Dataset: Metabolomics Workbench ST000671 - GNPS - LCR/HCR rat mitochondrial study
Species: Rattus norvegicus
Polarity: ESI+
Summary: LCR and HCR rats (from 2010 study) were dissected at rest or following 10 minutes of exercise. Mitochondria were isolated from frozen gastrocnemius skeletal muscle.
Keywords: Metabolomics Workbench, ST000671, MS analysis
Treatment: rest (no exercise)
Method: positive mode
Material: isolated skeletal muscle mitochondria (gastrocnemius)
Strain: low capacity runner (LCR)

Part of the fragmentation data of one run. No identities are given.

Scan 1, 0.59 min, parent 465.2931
>60%: 465.292
5-25%: 103.040 121.064 277.219 400.718 456.784
<5%: 57.072 87.047 89.062 133.084 135.076 147.066 165.089 177.126 191.092 195.129 209.111 233.188 235.125 249.098 265.147 321.244 377.734 381.176 411.220 447.784 448.163 448.252

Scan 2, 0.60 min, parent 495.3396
>60%: 495.338
25-60%: 486.824
5-25%: 89.060 133.086 147.080 177.112 221.138 239.150 277.217 327.200 415.254 430.766 478.307
<5%: 57.072 121.065 155.101 165.090 199.126 233.189 243.152 259.203 265.164 283.176 345.742 371.227 397.240 435.203 459.275

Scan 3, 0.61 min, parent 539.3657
>60%: 539.366
25-60%: 530.853
5-25%: 89.061 133.086 177.113 233.191 277.215 474.790 531.352
<5%: 57.073 121.065 131.069 147.081 165.091 199.124 221.138 265.164 283.174 309.192 321.242 327.200 353.219 371.226 415.251 459.281 503.303 520.336 522.341

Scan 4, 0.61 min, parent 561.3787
>60%: 561.379
25-60%: 552.864
5-25%: 89.061 133.086 177.112 277.215 496.804
<5%: 57.072 121.065 147.080 165.090 175.097 221.136 233.189 259.208 265.161 309.190 327.200 344.232 371.226 397.248 415.252 459.280 503.307 520.333 544.353 547.325 553.369

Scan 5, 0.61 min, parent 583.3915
>60%: 583.392
25-60%: 574.877
5-25%: 89.061 133.085 177.112
<5%: 57.072 87.045 147.081 175.094 221.138 233.189 259.206 265.165 277.217 309.190 327.200 344.227 353.214 371.228 415.251 459.281 503.307 518.818 520.335 547.330 564.356 566.365 575.383

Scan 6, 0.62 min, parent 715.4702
>60%: 715.469
5-25%: 133.086 706.954
<5%: 89.060 175.094 177.111 199.124 221.138 259.206 265.165 303.237 309.188 353.212 397.237 432.278 459.275 503.312 520.339 529.319 547.333 591.370 608.383 635.373 643.369 652.402 679.410 696.431 707.460

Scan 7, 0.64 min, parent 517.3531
>60%: 517.352
25-60%: 508.839
5-25%: 89.061 121.065 133.086 177.111 221.138 233.190 277.217 452.776 500.327 509.339
<5%: 57.073 87.046 147.080 165.091 175.096 209.116 259.206 265.165 283.175 321.241 327.201 353.217 371.228 397.242 415.255 503.303

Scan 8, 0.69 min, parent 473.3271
>60%: 464.812 473.325
25-60%: 408.750
5-25%: 57.072 89.060 121.064 133.085 147.079 165.090 177.111 221.137 233.188 277.215 400.237 456.300
<5%: 87.045 175.096 209.117 239.146 265.164 283.173 309.187 321.239 353.217 371.228 415.248 459.280 465.316

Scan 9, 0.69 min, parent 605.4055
>60%: 605.404
25-60%: 596.891
5-25%: 133.086 177.111
<5%: 89.060 147.081 175.097 221.138 233.188 259.207 265.163 277.217 309.189 327.201 353.210 371.226 388.249 397.241 415.255 432.285 459.276 476.308 503.306 520.334 547.331 564.357 588.370 597.394

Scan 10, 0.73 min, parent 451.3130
>60%: 442.801 451.314
25-60%: 133.085 386.738
5-25%: 57.072 89.060 121.064 147.080 165.090 177.111 209.116 221.138 233.189 277.216 378.224 434.288 443.306
<5%: 87.044 131.069 175.096 239.149 265.163 309.190 321.243 353.218 371.225 397.246 415.251

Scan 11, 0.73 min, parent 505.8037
>60%: 488.321 505.801
25-60%: 497.290
5-25%: 57.072 89.060 133.086 147.077 177.111 206.167 221.135 249.187 277.214 404.238 444.301 504.200
<5%: 121.065 131.067 133.079 165.088 166.088 191.105 235.130 334.187 451.194

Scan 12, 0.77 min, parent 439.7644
>60%: 431.254 439.766
25-60%: 57.070 133.083
5-25%: 375.187

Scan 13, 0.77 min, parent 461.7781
>60%: 444.306 461.774
25-60%: 453.258
5-25%: 57.075 89.059 121.062 133.083 165.090 178.112 249.178 271.153 277.198 360.209 453.209 453.765
<5%: 205.170 210.124 294.206 459.276

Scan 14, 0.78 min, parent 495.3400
>60%: 486.825 495.339
25-60%: 430.763
5-25%: 57.073 89.061 121.065 133.085 165.090 177.112 221.137 233.190 277.215
<5%: 87.044 131.069 147.080 199.124 209.117 243.151 259.202 265.161 309.191 321.242 353.217 422.249 476.303 478.316 487.328 493.761

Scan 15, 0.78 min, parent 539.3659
>60%: 539.365
25-60%: 530.853
5-25%: 89.059 133.086 177.111 233.188 277.215 474.790
<5%: 57.073 87.044 121.064 131.071 147.081 165.091 175.098 191.108 199.125 209.114 221.137 235.133 243.150 265.163 309.190 321.243 397.244 475.292 503.306 531.353

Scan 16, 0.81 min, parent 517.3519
>60%: 517.353
25-60%: 508.839
5-25%: 57.072 89.061 121.065 133.086 177.112 233.190 277.216 452.778
<5%: 87.045 131.069 147.081 165.091 175.096 199.126 209.115 221.137 259.207 265.163 309.189 321.245 353.216 415.249 444.265 459.285 503.309 509.339

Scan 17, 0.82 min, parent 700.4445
>60%: 700.448
5-25%: 691.929
<5%: 89.064 121.064 131.067 133.085 135.081 165.085 177.116 233.187 247.203 277.211 291.223 456.777 683.389

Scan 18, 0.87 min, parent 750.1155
>60%: 729.414
25-60%: 733.492
5-25%: 59.061 131.066 133.086 205.110
<5%: 177.121 735.510

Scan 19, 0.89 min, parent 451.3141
>60%: 442.802 451.316
25-60%: 386.738
5-25%: 57.072 89.060 121.064 133.086 147.080 165.091 177.112 209.117 221.138 233.189 277.216 378.226 443.303
<5%: 87.045 93.071 113.133 175.094 243.153 265.164 309.188 321.240 353.220 387.241 397.241 415.255

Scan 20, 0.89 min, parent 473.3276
>60%: 464.812 473.325
25-60%: 408.750
5-25%: 57.072 89.060 121.065 133.085 165.090 177.112 233.189 277.215
<5%: 87.045 147.080 149.093 175.096 191.105 199.124 209.117 221.137 235.131 253.141 265.163 321.241 353.219 400.237 409.252 459.280 465.313

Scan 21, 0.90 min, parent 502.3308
>60%: 502.330
25-60%: 493.815
5-25%: 121.065 133.085 233.190 277.215 373.186 437.752 485.308
<5%: 57.072 89.063 103.041 131.072 135.080 147.079 165.091 177.113 191.092 235.119 275.236 315.179 321.243 323.724 335.230 429.243 467.303 484.810 494.318

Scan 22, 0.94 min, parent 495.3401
>60%: 486.826 495.340
25-60%: 430.762
5-25%: 57.073 89.060 121.064 133.086 165.091 177.112 221.138 233.190 277.216
<5%: 87.045 131.071 147.081 149.096 175.099 191.107 209.117 265.164 275.237 303.229 309.188 321.244 353.217 397.238 422.248 487.328

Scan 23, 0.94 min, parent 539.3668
>60%: 539.364
25-60%: 530.851
5-25%: 89.061 133.084 177.112 233.190 277.215 474.790
<5%: 57.074 121.065 131.070 147.078 165.091 175.094 199.124 209.114 221.135 255.160 259.204 265.164 303.227 309.192 321.244 397.230 441.270 459.274 531.355

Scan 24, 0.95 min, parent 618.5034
>60%: 601.397
25-60%: 177.114 489.198 601.359
5-25%: 73.028 89.064 103.037 133.060 133.087 193.124 231.175 257.195 275.198 491.305
<5%: 135.074 205.109

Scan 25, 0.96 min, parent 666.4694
>60%: 666.466
25-60%: 649.441
<5%: 89.061 121.065 133.085 134.088 135.089 147.079 165.090 166.094 177.111 178.115 221.138 233.189 234.192 235.196 277.216 278.219 279.222 321.240 322.246 323.246 536.314 537.317 561.390 605.413 648.441 664.334

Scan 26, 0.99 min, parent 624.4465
>60%: 624.444
5-25%: 495.290 607.420
<5%: 89.061 122.066 133.085 134.089 147.083 149.090 166.093 177.110 178.112 233.187 234.196 235.193 255.147 267.172 277.220 278.223 279.218 280.217 323.242 324.254 494.298 563.398 606.412 622.425

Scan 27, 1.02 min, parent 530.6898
>60%: 513.342
25-60%: 89.062 133.066 133.081 277.231 513.364
5-25%: 59.063 175.096 231.176 319.218 403.231 513.329

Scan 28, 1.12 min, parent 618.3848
>60%: 618.385
<5%: 59.065 87.041 175.058 219.088 277.217 277.234 461.244 515.357 573.348 573.372 601.359 603.417

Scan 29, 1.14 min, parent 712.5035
>60%: 712.499
5-25%: 695.469
<5%: 89.063 121.064 133.086 133.105 147.087 234.187 261.211 279.223 280.229 694.467 694.487

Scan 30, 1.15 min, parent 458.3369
>60%: 329.160 423.274
25-60%: 103.040 233.191 441.285
5-25%: 121.064 133.087 147.082 165.091 183.103 191.091 209.114 223.095 271.152 277.216 311.148 335.220
<5%: 57.072 87.045 89.064 147.062 149.094 163.093 177.092 227.126 235.120 379.255 449.814

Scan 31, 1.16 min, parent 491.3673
>60%: 474.338 491.367
5-25%: 361.213 362.216
<5%: 89.060 91.069 121.064 122.067 133.085 134.089 135.087 148.081 165.091 166.094 167.098 209.117 233.188 234.191 235.192 256.159 278.218 279.220 280.221 318.187 322.243 360.209 473.343 489.808

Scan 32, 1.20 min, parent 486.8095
>60%: 359.214 471.341
5-25%: 57.072 59.059 59.067 233.189 271.154 357.146

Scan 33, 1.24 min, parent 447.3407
>60%: 430.314 447.339
25-60%: 317.187 318.187
5-25%: 121.064 122.068 316.183 429.314
<5%: 89.059 90.065 123.072 133.085 134.090 135.090 165.091 166.095 167.095 179.114 180.122 210.121 211.124 230.135 234.189 236.202 278.214 279.222 280.231 315.177

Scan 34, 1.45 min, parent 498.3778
>60%: 498.374
25-60%: 88.114
5-25%: 88.082 102.126 372.967 481.264
<5%: 184.078

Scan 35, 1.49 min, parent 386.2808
>60%: 386.279
25-60%: 257.125
5-25%: 228.133 229.131 256.127
<5%: 73.025 73.034 74.037 121.063 167.094

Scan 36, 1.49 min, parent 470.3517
>60%: 470.350
25-60%: 362.223 370.734 453.322
5-25%: 88.114 133.089 165.087 259.211 303.236 315.181 341.170
<5%: 83.086 88.073 89.058 89.068 155.098 209.120 411.957

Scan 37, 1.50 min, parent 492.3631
>60%: 492.362
25-60%: 392.752
5-25%: 89.060 384.240 475.298
<5%: 133.083 384.226 483.852

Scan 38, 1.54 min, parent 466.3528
>60%: 466.352
25-60%: 100.112
<5%: 83.085

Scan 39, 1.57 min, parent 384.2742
>60%: 384.275
25-60%: 255.121
5-25%: 73.031 165.090 227.130
<5%: 57.071 57.078 71.087 77.045 89.062 93.078 113.131 117.054 117.069 121.064 121.075 135.081 139.070 149.099 177.090 233.184 319.230 367.251

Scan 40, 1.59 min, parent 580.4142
>60%: 580.418
25-60%: 184.072
5-25%: 86.097 89.061 133.086 472.285 480.796 563.373
<5%: 177.116 480.788

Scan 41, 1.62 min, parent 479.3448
>60%: 479.344
5-25%: 333.276 414.773 442.796 470.836
<5%: 57.081 71.086 121.060 163.116 227.141 378.095

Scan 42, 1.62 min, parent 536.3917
>60%: 536.387
25-60%: 436.770
5-25%: 133.088 177.109 428.258 519.350
<5%: 89.060 104.109 122.081 146.098 221.134 281.049 477.233 518.371

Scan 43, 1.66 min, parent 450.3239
>60%: 450.321
5-25%: 57.073 89.061 341.206 389.985 433.156 441.814
<5%: 85.106 364.720 365.092 385.742

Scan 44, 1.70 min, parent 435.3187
>60%: 426.810 435.315
25-60%: 165.039
5-25%: 183.036 215.091 228.995 229.004

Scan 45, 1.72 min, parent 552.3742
>60%: 552.372
5-25%: 87.051 121.066 177.115 487.804 515.834 543.856 543.884
<5%: 133.087 147.083 459.756 492.144 534.837

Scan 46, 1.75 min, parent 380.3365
>60%: 195.121 363.308
25-60%: 380.338
5-25%: 89.060 133.085
<5%: 177.113 346.013

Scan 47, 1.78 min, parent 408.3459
>60%: 408.340
25-60%: 100.113
5-25%: 83.087

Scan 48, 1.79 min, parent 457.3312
>60%: 457.333
5-25%: 101.061 165.089 356.211 364.723 420.790 448.818
<5%: 57.072 57.079 89.061 102.064 113.136 121.065 121.082 131.076 133.085 177.118 177.133 219.127 221.154 265.166 277.218 327.174 333.279 353.231 392.755 422.314 440.303

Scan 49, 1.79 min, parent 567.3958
>60%: 567.397
5-25%: 474.786 502.831 530.847 558.876
<5%: 57.072 89.060 117.095 119.093 121.068 131.075 133.085 147.081 165.091 177.112 221.155 233.179 289.253 327.206 333.273 502.808 530.872 558.906 564.392

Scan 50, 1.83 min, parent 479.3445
>60%: 479.345
5-25%: 57.073 133.085 177.110 386.735 414.761 442.804 470.828
<5%: 88.111 89.060 113.135 121.064 131.069 147.077 165.087 175.109 177.138 191.149 209.115 221.131 277.220 309.193 327.204 333.273 333.284 353.230 471.334

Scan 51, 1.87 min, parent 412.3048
>60%: 412.304
25-60%: 101.059 283.160
5-25%: 277.220 395.284
<5%: 57.036 100.116
